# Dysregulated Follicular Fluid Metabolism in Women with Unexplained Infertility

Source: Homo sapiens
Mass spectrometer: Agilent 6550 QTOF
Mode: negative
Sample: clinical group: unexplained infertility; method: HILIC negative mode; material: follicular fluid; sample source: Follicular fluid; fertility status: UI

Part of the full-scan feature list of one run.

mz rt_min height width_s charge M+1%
315.003 14.22 1.1e3 60 - -
208.984 14.22 7.9e2 18 - -
123.007 14.22 6.9e2 99 - -
250.039 14.22 4.9e2 28 - -
276.935 14.22 4.5e2 7 - -
231.048 14.22 4.0e2 10 - -
164.998 14.23 1.1e3 94 - -
226.991 14.23 9.3e2 21 - -
346.091 14.23 7.7e2 13 - -
276.993 14.23 5.9e2 5 - -
463.308 14.23 4.4e2 58 - -
313.170 14.23 4.1e2 13 - -
371.905 14.23 3.9e2 43 - -
197.003 14.25 1.1e3 51 - -
298.156 14.25 9.0e2 50 - -
465.357 14.25 6.2e2 38 - -
287.006 14.27 1.1e3 16 - -
306.996 14.27 7.6e2 14 - -
267.006 14.27 7.5e2 13 - -
176.040 14.27 7.1e2 23 - -
242.852 14.27 6.8e2 26 - -
465.252 14.27 5.3e2 16 - -
489.359 14.27 5.0e2 34 - -
194.988 14.28 1.1e3 34 - -
198.999 14.28 7.5e2 18 - -
212.969 14.28 7.0e2 41 - -
192.989 14.28 6.6e2 10 - -
167.021 14.28 6.4e2 47 - -
399.007 14.28 6.3e2 43 - -
209.003 14.28 6.2e2 20 - -
355.050 14.28 5.6e2 24 - -
439.003 14.28 4.5e2 10 - -
489.354 14.28 4.4e2 17 - -
491.374 14.28 4.3e2 65 - -
396.993 14.28 4.0e2 23 - -
250.994 14.30 1.0e3 44 - -
222.999 14.30 8.6e2 8 - -
260.996 14.30 7.9e2 37 - -
276.049 14.30 6.8e2 13 - -
129.018 14.30 6.1e2 27 - -
